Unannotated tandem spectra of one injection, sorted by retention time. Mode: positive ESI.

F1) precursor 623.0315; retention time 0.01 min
(623.0330,999);(540.0070,869);(477.9896,365);(558.0193,267);(475.9916,158);(393.9662,130);(413.9795,126);(455.9857,125);(415.9762,113);(331.9539,100);(351.9642,79);(541.0078,79);(289.9436,73);(269.9348,47);(373.9636,47);(353.9602,46);(329.9611,44);(395.9664,43);(168.0039,38);(227.9918,38);(245.9354,37);(292.9279,37)

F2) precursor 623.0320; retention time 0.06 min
(623.0321,999);(540.0060,827);(558.0175,321);(477.9901,296);(455.9898,226);(475.9936,134);(393.9707,128);(541.0087,93);(415.9730,92);(413.9755,74);(353.9579,67);(331.9525,65);(351.9576,65);(289.9410,59);(457.9901,55);(287.9508,53);(333.9503,48);(125.9912,46);(478.9967,45);(559.0200,43);(395.9692,41);(290.9316,40);(349.9683,39);(411.9785,39)

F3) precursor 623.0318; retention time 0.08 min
(623.0316,999);(540.0073,764);(477.9883,256);(558.0199,252);(475.9964,215);(331.9532,107);(455.9890,103);(413.9770,100);(393.9713,100);(415.9769,88);(351.9619,71);(269.9364,70);(541.0114,64);(559.0211,56);(353.9553,50);(457.9872,49);(289.9449,47);(125.9913,36);(391.9725,34);(267.9410,33)

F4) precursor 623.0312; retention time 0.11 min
(623.0320,999);(540.0059,730);(477.9887,281);(558.0188,213);(475.9927,199);(415.9737,129);(455.9879,125);(331.9551,105);(413.9747,105);(393.9703,102);(541.0081,97);(559.0164,44);(289.9445,43);(290.9295,43);(478.9955,42);(395.9693,40);(477.0054,37)

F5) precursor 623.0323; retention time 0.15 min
(623.0306,999);(540.0055,870);(477.9897,319);(558.0137,254);(393.9725,195);(475.9935,176);(455.9877,151);(415.9748,121);(331.9569,113);(413.9798,100);(541.0150,97);(457.9822,83);(351.9590,67);(391.9716,60);(373.9686,54);(349.9619,52);(289.9434,50);(371.9570,48);(269.9363,47);(125.9914,46);(287.9452,43);(353.9518,42);(411.9791,41);(478.9946,40)

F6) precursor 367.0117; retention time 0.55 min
(184.9904,999);(279.0341,864);(142.9427,577);(179.0315,551);(170.9376,365);(111.0453,350);(209.0800,331);(165.0673,308);(144.9600,290);(195.0769,281);(166.9770,279);(211.0960,255);(280.0317,200);(139.0375,182);(198.9707,167);(160.9532,160);(202.9978,138);(211.0592,125);(162.9695,120);(277.0134,112);(216.9818,105);(112.0484,98);(126.9493,98);(203.0238,98);(185.9921,94);(169.0163,91);(170.9718,86);(186.9890,85);(213.0828,83);(295.0269,83);(191.0678,82);(265.0169,82);(180.9563,80);(119.0709,76);(220.9951,72);(146.9753,71)

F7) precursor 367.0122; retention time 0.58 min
(279.0326,999);(184.9906,874);(179.0328,424);(166.9806,420);(111.0438,376);(142.9427,362);(211.0570,336);(144.9583,304);(170.9393,287);(209.0794,284);(203.0006,226);(139.0396,206);(211.0939,189);(198.9691,172);(162.9695,167);(195.0786,125);(277.0390,119);(280.0371,118);(160.9514,111);(83.0139,110);(188.9468,94);(295.0266,92);(185.9918,89);(216.9791,78);(126.9475,73);(188.9866,71);(128.9633,70);(124.9318,70);(182.9732,69);(248.0091,68);(186.9915,68);(180.9638,66);(212.0975,66);(220.9885,66);(183.0003,65);(165.0667,62)

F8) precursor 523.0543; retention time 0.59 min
(279.0319,999);(280.0353,171);(367.0120,169);(184.9900,104);(266.0241,97);(348.9992,92);(277.0338,54);(368.0190,53);(278.0257,53);(198.9690,51);(311.0247,51);(166.9792,49);(337.0509,40);(256.9745,39);(323.0288,38);(139.0379,37);(144.9596,37);(111.0440,36);(295.0287,34);(281.0365,33);(305.0123,32);(323.1099,31);(142.9420,31);(294.0209,30);(170.9363,27);(238.0285,25);(350.0068,25);(248.0122,23);(365.0203,23);(152.9376,22);(322.0100,21);(185.9982,20);(293.0134,20)

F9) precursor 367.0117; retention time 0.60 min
(279.0327,999);(184.9900,977);(111.0447,649);(211.0580,435);(209.0786,424);(179.0317,406);(142.9418,382);(166.9785,331);(203.0002,303);(144.9598,271);(198.9698,260);(211.0954,254);(160.9534,236);(170.9391,232);(280.0352,194);(265.0176,165);(216.9763,149);(185.9962,145);(126.9482,135);(139.0389,127);(277.0160,127);(266.0237,119);(231.0201,114);(220.9893,110);(247.0082,105);(228.9817,99);(162.9685,98);(182.9914,94);(83.0147,92);(278.0251,88);(188.9520,86);(295.0213,84);(128.9632,82);(167.0013,79);(154.9589,76);(171.9397,75)

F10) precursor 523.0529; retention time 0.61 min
(279.0322,999);(367.0116,207);(280.0350,183);(184.9900,125);(266.0257,116);(295.0261,71);(348.9993,68);(323.0200,62);(278.0285,56);(277.0342,55);(294.0190,54);(311.0200,53);(142.9418,50);(368.0150,46);(256.9719,44);(111.0441,44);(322.0172,43);(139.0397,40);(198.9707,37);(281.0368,36);(166.9805,35);(203.0015,35);(170.9375,32);(248.0147,31);(216.9776,27);(337.0524,26);(220.9912,25);(281.0149,24);(154.9552,24);(265.0146,23);(323.1108,23);(297.0337,22);(293.0144,22);(293.0574,21);(238.0304,21)

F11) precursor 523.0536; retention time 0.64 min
(279.0326,999);(280.0356,203);(367.0142,200);(184.9902,124);(266.0257,87);(294.0214,70);(277.0364,69);(278.0258,63);(349.0039,59);(323.0232,51);(142.9416,49);(295.0253,44);(322.0159,44);(111.0438,41);(323.1115,40);(144.9580,39);(311.0227,35);(248.0126,34);(139.0400,34);(337.0531,33);(281.0118,31);(170.9408,30);(368.0181,29);(341.0315,28);(166.9823,28);(256.9750,26);(293.0154,25);(281.0375,24);(224.0136,24);(198.9689,23);(160.9505,22);(185.9930,21);(202.9972,21)

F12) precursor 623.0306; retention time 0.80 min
(623.0305,999);(540.0078,788);(558.0193,298);(477.9913,261);(323.1088,220);(455.9857,155);(331.9550,137);(475.9950,132);(541.0098,129);(393.9741,121);(415.9704,111);(413.9746,93);(351.9593,58);(290.9293,51);(325.0899,50);(478.9865,49);(353.9523,47);(324.1105,44);(373.9676,43);(416.9779,41);(289.9417,41);(248.9775,37);(457.9873,37);(291.9372,36)

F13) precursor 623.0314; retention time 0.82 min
(623.0328,999);(540.0064,781);(323.1092,287);(477.9908,270);(558.0176,217);(475.9937,200);(393.9744,157);(455.9863,144);(415.9778,96);(287.9512,89);(413.9725,84);(289.9429,73);(541.0079,71);(331.9577,70);(353.9543,48);(559.0210,46);(269.9399,44);(333.9469,42);(351.9589,42);(457.9767,41);(339.1087,41);(317.0610,39);(352.9444,37);(245.9379,36);(292.9223,36)

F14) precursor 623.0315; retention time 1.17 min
(623.0320,999);(540.0067,704);(477.9908,310);(558.0170,275);(455.9859,186);(393.9700,184);(475.9975,170);(415.9702,120);(331.9554,86);(413.9775,71);(351.9627,68);(541.0040,67);(289.9448,64);(353.9565,53);(248.9771,47);(288.9310,45);(391.9739,40);(494.0030,37)

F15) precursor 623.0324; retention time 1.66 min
(623.0306,999);(540.0076,800);(477.9903,322);(558.0180,284);(475.9927,170);(393.9692,131);(413.9765,110);(541.0116,101);(455.9830,94);(415.9730,91);(351.9592,91);(457.9839,66);(289.9461,66);(307.0800,62);(331.9547,56);(559.0259,56);(287.9451,54);(353.9531,45);(349.9632,44);(269.9368,41);(309.0971,38);(288.9337,34);(268.9827,33);(247.9306,33);(290.9243,33)

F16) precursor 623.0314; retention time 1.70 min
(623.0335,999);(540.0063,831);(477.9900,282);(558.0178,269);(475.9914,196);(393.9710,152);(415.9745,136);(541.0076,100);(455.9868,99);(413.9721,96);(331.9550,68);(287.9475,60);(289.9430,56);(351.9644,50);(311.9524,46);(309.9510,39);(371.9713,39);(353.9633,37)

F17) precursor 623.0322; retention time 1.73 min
(623.0314,999);(540.0068,791);(558.0159,271);(477.9879,228);(393.9739,158);(475.9927,142);(455.9845,119);(415.9702,102);(331.9538,98);(413.9748,91);(351.9602,77);(541.0075,66);(395.9624,55);(329.9608,42);(307.0811,41);(457.9774,34)

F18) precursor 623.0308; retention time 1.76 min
(540.0054,999);(623.0315,968);(477.9911,312);(558.0145,289);(475.9968,185);(393.9720,166);(413.9771,136);(455.9881,127);(415.9699,119);(351.9590,88);(457.9848,82);(541.0112,69);(289.9408,65);(333.9517,64);(331.9550,63);(247.9345,49);(307.0816,48);(391.9730,46);(329.9574,44);(559.0239,42);(125.9894,40)

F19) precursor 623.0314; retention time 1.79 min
(623.0336,999);(540.0053,779);(477.9877,246);(558.0167,243);(393.9707,230);(475.9934,191);(455.9896,113);(541.0107,94);(351.9579,90);(331.9532,89);(307.0786,76);(415.9701,69);(413.9756,68);(353.9554,61);(290.9285,59);(269.9346,56);(289.9438,52);(457.9877,52);(311.9514,51);(125.9910,48);(559.0233,41);(349.9620,40);(416.9622,40);(309.9560,37);(167.9373,36);(602.0217,35)

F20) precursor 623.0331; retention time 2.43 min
(623.0313,999);(540.0066,738);(307.0797,469);(477.9901,421);(558.0163,303);(413.9782,173);(455.9886,169);(393.9713,157);(475.9895,156);(415.9765,122);(183.0638,115);(541.0112,107);(331.9539,95);(308.0836,78);(179.0321,74);(248.9795,63);(289.9417,58);(395.9655,56);(325.0896,53);(321.0970,53);(457.9752,51);(373.9677,49);(323.0456,48);(333.9464,48);(309.0887,45);(323.1115,44);(353.9514,44);(496.0027,40);(559.0266,40);(349.9709,37)

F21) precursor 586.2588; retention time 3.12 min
(586.2592,999);(441.1859,360);(286.1074,116);(442.1856,93);(423.1760,60);(296.1093,51);(325.1998,41);(210.0750,38);(295.1501,37);(323.1858,36);(329.1576,33);(235.0600,31);(257.0457,28);(284.0545,26);(139.0389,23);(357.1553,22);(341.1568,21);(278.0998,20);(254.0986,20);(287.1132,20);(443.1865,20);(314.1288,20);(343.1747,19);(283.1111,18);(293.1357,18);(339.1482,16);(325.1275,16);(367.1631,16);(285.1227,15);(267.1248,15);(271.1064,14);(269.1336,14);(515.1757,14);(258.0470,14);(459.1901,14);(181.0840,14)

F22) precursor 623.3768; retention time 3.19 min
(323.1837,999);(324.1875,244);(540.0067,181);(325.1982,173);(558.0175,83);(323.1076,78);(477.9895,75);(455.9860,46);(541.0156,43);(321.1689,42);(475.9919,32);(331.9549,29);(393.9713,25);(413.9743,24);(324.1093,23);(351.9567,20)

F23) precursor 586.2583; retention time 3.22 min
(586.2580,999);(441.1866,402);(253.0713,108);(442.1878,78);(235.0598,63);(289.1418,62);(296.1086,44);(469.2568,41);(341.1927,39);(181.0833,39);(584.3227,37);(100.0773,36);(387.1821,31);(398.2104,31);(159.0947,31);(515.2313,29);(411.2148,29);(339.1744,28);(512.2642,28);(267.1175,27);(309.1320,26);(285.1206,25);(303.1177,25);(423.1802,24);(297.1094,24);(584.2478,24);(301.1028,23);(397.1621,23);(325.1605,23);(329.1569,23);(341.1593,23);(195.1031,22);(298.1132,22);(179.0708,22);(566.3165,22);(201.1021,21)

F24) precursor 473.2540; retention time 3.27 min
(400.2031,999);(401.1989,939);(385.2024,808);(215.1192,631);(341.1657,563);(159.0919,330);(201.1028,257);(402.2005,253);(471.2552,197);(457.2610,192);(382.1925,187);(198.0927,174);(183.0942,170);(386.2055,159);(342.1669,145);(417.2303,138);(473.2534,130);(323.1548,125);(399.2169,122);(255.1511,119);(170.0960,111);(415.2132,102);(213.1018,97);(199.0933,97);(358.1902,91);(168.0807,86);(185.1067,85);(440.2371,83);(344.1769,82);(130.0641,80);(439.2479,77);(458.2510,72);(324.1555,70);(273.1604,69);(186.0922,68);(381.1959,62)

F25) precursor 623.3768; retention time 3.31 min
(323.1838,999);(540.0066,319);(325.1975,300);(324.1865,176);(321.1687,129);(477.9900,120);(558.0172,116);(323.1450,92);(393.9742,88);(475.9897,73);(455.9865,45);(326.2007,44);(323.1080,41);(295.1428,39);(413.9796,35);(415.9704,35);(289.9438,31);(319.1537,31);(322.1710,30);(541.0059,29);(457.9866,26);(137.0241,25);(353.1618,25);(365.1940,23);(287.9524,23);(351.9622,23);(365.1295,22);(235.0527,21);(253.0733,21)

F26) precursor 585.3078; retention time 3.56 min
(585.3089,999);(513.2515,959);(514.2537,349);(411.2184,227);(567.2982,219);(469.2613,178);(527.2646,167);(568.2908,113);(313.1554,111);(201.1038,96);(159.0929,85);(486.2414,82);(528.2653,81);(412.2202,79);(383.1980,72);(326.1630,67);(472.2245,65);(311.1410,63);(511.2339,62);(394.1933,60);(470.2644,55);(452.2378,54);(385.2118,52);(384.2052,50);(510.2426,49);(398.2086,48);(569.2968,48);(515.2540,46);(327.1694,44);(323.1822,44);(325.1614,41);(312.1438,41);(451.2498,37);(211.1231,31);(538.2639,30);(556.2822,30)

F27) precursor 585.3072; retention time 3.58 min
(585.3087,999);(513.2499,479);(568.2849,193);(514.2538,153);(567.2987,136);(527.2663,122);(201.1024,116);(287.1394,116);(255.1505,108);(411.2181,106);(159.0921,88);(469.2616,87);(341.1502,82);(569.2832,63);(329.1509,60);(528.2693,60);(254.1424,54);(412.2195,52);(511.2362,50);(313.1534,49);(383.1993,48);(452.2346,46);(515.2537,41);(470.2599,38);(267.1509,34);(398.2111,34);(486.2408,33);(440.2326,31);(299.1419,31);(311.1390,31);(384.1977,30);(509.2549,30);(394.1933,30);(510.2454,28);(472.2230,28);(327.1681,28)

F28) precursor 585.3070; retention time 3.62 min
(585.3087,999);(513.2501,819);(514.2549,252);(527.2676,192);(411.2188,190);(567.2950,180);(469.2609,143);(511.2351,127);(568.2944,111);(293.1282,110);(159.0927,97);(313.1547,84);(528.2629,83);(265.1355,77);(412.2202,69);(383.1985,66);(398.2111,61);(201.1011,60);(311.1385,56);(583.2892,55);(255.1487,51);(326.1640,51);(515.2560,51);(486.2403,50);(267.1481,48);(327.1689,43);(452.2424,43);(296.1270,42);(470.2633,39);(384.2100,39);(512.2401,38);(287.1389,38);(394.1885,38);(538.2723,38);(451.2549,36);(529.2638,36)

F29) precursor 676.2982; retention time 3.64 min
(676.2981,999);(608.2361,578);(609.2382,199);(326.1763,115);(258.1134,95);(350.1222,43);(210.1276,41);(610.2408,38);(560.2508,36);(578.2275,34);(606.2162,32);(327.1777,30);(646.2882,28);(674.2818,26);(450.1790,26);(351.1296,24);(349.1151,22);(561.2527,20);(259.1161,17);(518.2411,17);(590.2307,16);(647.2937,16);(492.1886,13);(607.2234,12)

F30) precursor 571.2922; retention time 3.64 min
(499.2350,999);(500.2372,340);(571.2924,224);(299.1397,110);(397.2036,79);(159.0920,73);(371.1874,64);(501.2402,62);(513.2496,52);(201.1032,49);(312.1469,35);(383.1876,28);(438.2188,27);(554.2679,26);(553.2830,26);(369.1826,25);(324.1534,24);(398.2012,23);(514.2509,22)

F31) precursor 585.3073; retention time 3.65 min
(585.3076,999);(513.2498,930);(339.1355,377);(514.2535,297);(511.2365,239);(527.2661,225);(411.2183,201);(567.2958,200);(469.2575,135);(159.0914,114);(568.2911,113);(313.1551,105);(528.2634,103);(512.2351,96);(470.2614,80);(412.2217,79);(311.1419,76);(201.1038,74);(340.1372,68);(583.2872,63);(515.2536,59);(394.1918,57);(383.1968,55);(510.2394,54);(452.2440,49);(486.2362,49);(267.1506,46);(398.2127,44);(472.2246,40);(341.1463,40);(326.1625,39);(366.1966,38);(185.1095,37);(287.1396,37);(123.0408,36);(325.1566,36)

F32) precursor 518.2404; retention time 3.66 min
(258.1132,999);(450.1782,844);(326.1756,639);(518.2409,445);(210.1280,290);(451.1812,225);(259.1166,152);(327.1792,150);(192.0637,111);(193.0726,91);(334.1295,83);(191.0571,82);(402.1957,58);(516.2629,58);(462.1782,52);(205.0729,48);(448.1983,48);(211.1318,46);(144.0813,44);(448.1633,42);(322.1327,35);(168.0812,33);(452.1832,33);(163.0619,32);(332.1147,30);(432.1695,29);(198.1284,28);(240.1030,27);(162.0307,26);(328.1828,24);(260.1208,23);(159.0919,22);(335.1347,21)

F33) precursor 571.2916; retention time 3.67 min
(499.2342,999);(500.2381,326);(571.2926,231);(299.1402,96);(397.2016,77);(159.0922,73);(371.1870,63);(501.2408,62);(513.2518,53);(201.1032,48);(369.1817,31);(312.1487,30);(383.1880,28);(554.2714,26);(398.2039,25);(311.1398,25);(297.1239,23);(438.2204,23);(553.2825,22);(372.1913,21)

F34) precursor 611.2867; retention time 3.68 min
(539.2297,999);(541.2439,501);(540.2323,396);(185.1080,234);(611.2874,226);(201.1031,182);(411.2193,166);(511.2360,150);(542.2485,120);(385.2028,93);(543.2588,85);(338.1662,73);(159.0930,71);(497.2183,71);(523.2341,66);(367.2480,64);(410.2128,52);(183.0917,51);(412.2219,49);(521.2240,48);(479.2064,44);(395.1888,41);(440.1613,40);(255.1496,38);(137.0240,35);(424.1659,35);(498.2188,34);(468.1945,33);(480.1946,30);(200.0942,27);(313.1190,27);(421.2265,26);(477.2292,25);(202.1068,25);(326.1642,24);(198.1156,23)

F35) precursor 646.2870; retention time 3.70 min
(646.2876,999);(578.2249,744);(579.2274,245);(326.1763,170);(258.1129,139);(320.1120,97);(210.1285,62);(530.2409,54);(580.2302,49);(321.1187,42);(319.1053,37);(327.1793,35);(576.2130,30);(644.3070,28);(462.1784,25);(259.1160,24);(531.2435,20);(518.2399,19)

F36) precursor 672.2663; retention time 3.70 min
(672.2662,999);(604.2037,816);(605.2073,279);(326.1762,266);(258.1124,181);(210.1280,90);(606.2106,72);(346.0903,71);(327.1775,56);(556.2206,55);(345.0814,46);(347.0992,39);(383.1823,34);(259.1159,30);(488.1532,28);(602.1901,28);(476.1924,26);(557.2200,24);(544.2237,24);(486.1389,19);(211.1325,18);(616.2030,17)

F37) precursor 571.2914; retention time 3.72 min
(499.2345,999);(500.2376,320);(571.2916,254);(299.1396,128);(383.1864,82);(159.0914,82);(371.1872,77);(397.2052,73);(501.2404,64);(513.2489,55);(201.1032,53);(312.1483,38);(554.2686,32);(369.1802,31);(553.2800,31);(438.2184,28);(398.2074,27);(384.1866,26);(297.1239,25);(508.1842,23);(300.1442,23);(313.1545,22);(514.2535,21);(311.1422,21);(354.1696,20);(385.2032,20);(298.1313,20)

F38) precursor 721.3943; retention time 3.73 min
(361.2018,999);(343.1911,667);(362.2052,238);(185.1329,151);(344.1945,148);(203.1438,135);(325.1804,93);(197.1327,44);(301.1805,43);(215.1437,39);(363.2086,32);(141.0550,27);(186.1367,21);(345.1966,20)

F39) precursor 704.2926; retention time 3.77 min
(704.2924,999);(636.2303,662);(637.2330,236);(326.1758,147);(258.1127,102);(638.2362,53);(378.1170,49);(210.1278,47);(588.2448,47);(634.2147,37);(379.1252,31);(327.1796,29);(377.1094,27);(604.2059,22);(259.1177,20);(672.2689,17);(520.1835,16);(589.2496,14);(576.2437,14)

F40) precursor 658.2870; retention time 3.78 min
(518.2408,999);(658.2899,588);(655.2593,542);(656.3050,484);(588.2430,407);(590.2241,302);(519.2442,263);(320.1107,260);(321.1183,255);(587.1968,235);(588.2078,218);(450.1745,211);(589.2559,93);(338.1789,87);(592.2299,82);(520.2463,73);(591.2303,71);(326.1759,67);(451.1813,67);(209.0795,67);(270.1136,63);(322.1251,59);(449.1656,57);(258.1128,56);(586.2031,55);(319.1087,54);(462.1796,53);(198.1323,46);(210.1244,42);(334.1230,40);(267.1205,37);(141.0527,36);(237.1120,36);(123.0429,34);(311.1504,33);(399.1836,33)

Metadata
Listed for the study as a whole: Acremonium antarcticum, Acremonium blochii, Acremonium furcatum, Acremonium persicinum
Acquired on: impact HD
Preparation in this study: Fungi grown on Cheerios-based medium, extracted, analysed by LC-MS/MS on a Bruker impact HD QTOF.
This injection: medium: Cheerios-based medium; method: LC-MS/MS, Bruker impact HD
Dataset: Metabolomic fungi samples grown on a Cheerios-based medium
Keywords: Metabolomic, fungi, Microbes, Cheerios
